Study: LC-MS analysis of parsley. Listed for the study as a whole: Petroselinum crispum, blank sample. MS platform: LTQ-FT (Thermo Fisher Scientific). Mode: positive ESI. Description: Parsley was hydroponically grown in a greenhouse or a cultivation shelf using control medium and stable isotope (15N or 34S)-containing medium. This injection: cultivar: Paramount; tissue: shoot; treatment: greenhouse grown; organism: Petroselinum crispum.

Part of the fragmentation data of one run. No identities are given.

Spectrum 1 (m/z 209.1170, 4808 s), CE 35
peak_list <- data.frame(x = c(168.0184, 177.0388, 181.1373, 194.0274),
  RelativeIntensity = c(36, 8, 12, 100))

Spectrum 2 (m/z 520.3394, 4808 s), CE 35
peak_list <- data.frame(x = c(184.0700, 271.0737, 272.1931, 335.3021, 434.2274, 502.3978),
  RelativeIntensity = c(100, 4, 6, 4, 2, 64))

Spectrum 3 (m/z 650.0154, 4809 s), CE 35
peak_list <- data.frame(x = c(271.1993, 421.3533, 437.1465, 463.6824, 485.3335, 537.5443, 589.5204, 593.3068, 631.4484, 632.1652),
  RelativeIntensity = c(94, 21, 14, 20, 30, 14, 34, 24, 100, 18))

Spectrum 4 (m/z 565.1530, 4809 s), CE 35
peak_list <- data.frame(x = c(271.0227, 403.2731, 415.0636, 433.0229, 546.3295, 547.1325),
  RelativeIntensity = c(100, 3, 2, 52, 3, 3))

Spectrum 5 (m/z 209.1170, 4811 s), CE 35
peak_list <- data.frame(x = c(168.0551, 177.0108, 181.0225, 194.0517),
  RelativeIntensity = c(36, 7, 11, 100))

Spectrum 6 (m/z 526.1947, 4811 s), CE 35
peak_list <- data.frame(x = c(239.0561, 295.3277, 309.0335, 316.1920, 393.0988, 411.3715, 465.4518, 507.3843, 508.4665, 509.1323),
  RelativeIntensity = c(44, 43, 44, 42, 51, 43, 58, 100, 76, 81))

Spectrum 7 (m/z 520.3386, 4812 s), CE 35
peak_list <- data.frame(x = c(183.9918, 502.3810),
  RelativeIntensity = c(100, 63))

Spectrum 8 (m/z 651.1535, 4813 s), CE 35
peak_list <- data.frame(x = c(271.1653, 313.0328, 403.1631, 433.2031, 475.1647, 519.0632, 564.9933),
  RelativeIntensity = c(100, 2, 2, 6, 3, 54, 6))

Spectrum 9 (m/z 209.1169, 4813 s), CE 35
peak_list <- data.frame(x = c(168.0607, 177.0974, 181.0672, 194.0333),
  RelativeIntensity = c(38, 8, 12, 100))

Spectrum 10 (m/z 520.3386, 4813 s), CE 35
peak_list <- data.frame(x = c(184.0133, 185.0823, 503.3138),
  RelativeIntensity = c(100, 28, 88))

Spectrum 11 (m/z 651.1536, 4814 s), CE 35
peak_list <- data.frame(x = c(271.0893, 433.0745, 475.0363, 519.0761, 565.0949, 633.2802),
  RelativeIntensity = c(100, 7, 3, 55, 7, 3))

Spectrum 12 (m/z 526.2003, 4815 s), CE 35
peak_list <- data.frame(x = c(266.2287, 318.1667, 323.3376, 451.4681, 466.3102, 480.3889, 490.4495, 494.4736, 507.4604, 508.3288),
  RelativeIntensity = c(59, 55, 40, 86, 60, 63, 49, 61, 64, 100))

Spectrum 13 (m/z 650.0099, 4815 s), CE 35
peak_list <- data.frame(x = c(271.1655, 315.3510, 355.3491, 475.0909, 531.1000, 535.1938, 593.3528, 603.5850, 631.3797, 632.4639),
  RelativeIntensity = c(84, 17, 23, 45, 25, 26, 22, 20, 100, 74))

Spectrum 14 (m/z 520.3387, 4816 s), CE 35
peak_list <- data.frame(x = c(183.9966, 185.1323, 502.4805, 503.3872),
  RelativeIntensity = c(100, 20, 21, 55))

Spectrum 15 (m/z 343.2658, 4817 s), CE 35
peak_list <- data.frame(x = c(151.0551, 243.1579, 307.2509, 325.2056),
  RelativeIntensity = c(4, 3, 3, 100))

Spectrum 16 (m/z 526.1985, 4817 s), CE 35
peak_list <- data.frame(x = c(280.2294, 318.0431, 354.3308, 363.2767, 391.3952, 392.2992, 426.3942, 507.3210, 508.2592, 509.1830),
  RelativeIntensity = c(15, 21, 17, 14, 18, 32, 15, 35, 100, 67))

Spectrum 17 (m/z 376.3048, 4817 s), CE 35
peak_list <- data.frame(x = c(120.8326, 151.0891, 202.1022, 246.0359, 330.9845, 340.7055, 341.3464, 357.3006, 358.2587, 359.0672),
  RelativeIntensity = c(20, 100, 16, 14, 26, 27, 36, 19, 53, 62))

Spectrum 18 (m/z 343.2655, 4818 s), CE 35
peak_list <- data.frame(x = c(151.0004, 243.1703, 307.1851, 325.2310),
  RelativeIntensity = c(3, 3, 4, 100))

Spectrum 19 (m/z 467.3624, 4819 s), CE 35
peak_list <- data.frame(x = c(234.1523, 237.2109, 293.1437, 326.3460, 353.2654, 407.0848, 409.2899, 413.2224, 421.4029, 449.2573),
  RelativeIntensity = c(100, 8, 10, 10, 11, 23, 20, 11, 18, 45))

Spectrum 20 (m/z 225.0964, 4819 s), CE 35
peak_list <- data.frame(x = c(147.0583, 165.1290, 167.0898, 182.9214, 183.9458, 189.0983, 197.1077, 207.0593, 209.0799, 210.1625),
  RelativeIntensity = c(10, 12, 12, 23, 25, 19, 12, 100, 18, 14))

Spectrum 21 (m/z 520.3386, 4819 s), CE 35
peak_list <- data.frame(x = c(184.0156, 185.0654, 186.1083, 502.4095, 504.3619),
  RelativeIntensity = c(96, 48, 26, 3, 100))

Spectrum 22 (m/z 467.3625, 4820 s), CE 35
peak_list <- data.frame(x = c(234.2401, 271.7088, 321.3093, 336.9333, 396.2998, 407.2174, 409.2966, 429.4531, 449.2533, 450.3245),
  RelativeIntensity = c(100, 10, 10, 14, 8, 25, 37, 8, 26, 20))

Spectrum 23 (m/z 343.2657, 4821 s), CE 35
peak_list <- data.frame(x = c(151.0451, 307.3193, 325.2093),
  RelativeIntensity = c(2, 3, 100))

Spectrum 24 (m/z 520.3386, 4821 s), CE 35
peak_list <- data.frame(x = c(184.0008, 185.0738, 186.1288, 502.4655, 504.3596),
  RelativeIntensity = c(97, 39, 29, 4, 100))

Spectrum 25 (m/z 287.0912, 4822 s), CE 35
peak_list <- data.frame(x = c(200.9734, 202.0455, 203.0214, 214.9965, 269.2609, 278.1835),
  RelativeIntensity = c(4, 5, 100, 2, 2, 4))

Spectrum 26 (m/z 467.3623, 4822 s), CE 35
peak_list <- data.frame(x = c(234.1516, 237.0747, 251.1222, 277.1746, 295.0953, 309.3306, 407.3295, 409.3020, 423.1246, 449.2009),
  RelativeIntensity = c(100, 4, 3, 3, 5, 4, 6, 6, 3, 26))

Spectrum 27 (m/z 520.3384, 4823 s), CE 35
peak_list <- data.frame(x = c(184.0155, 185.0453, 186.1030, 502.3221, 504.3494),
  RelativeIntensity = c(89, 43, 27, 3, 100))

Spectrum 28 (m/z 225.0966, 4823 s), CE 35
peak_list <- data.frame(x = c(104.9753, 147.0482, 165.0823, 179.0742, 183.0852, 183.9855, 189.1935, 197.1185, 207.0450, 209.0465),
  RelativeIntensity = c(17, 12, 20, 17, 24, 21, 11, 16, 100, 13))

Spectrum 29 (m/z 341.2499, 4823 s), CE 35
peak_list <- data.frame(x = c(109.0876, 121.0456, 135.0951, 147.0133, 149.0710, 161.0810, 243.1787, 247.2574, 305.3113, 323.2579),
  RelativeIntensity = c(2, 3, 4, 3, 5, 2, 3, 6, 4, 100))

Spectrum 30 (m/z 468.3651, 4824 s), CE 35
peak_list <- data.frame(x = c(235.2513, 295.1451, 296.1538, 311.1317, 347.7437, 376.3709, 400.9364, 410.4567, 418.2206, 450.3698),
  RelativeIntensity = c(100, 17, 18, 16, 17, 62, 47, 22, 16, 87))
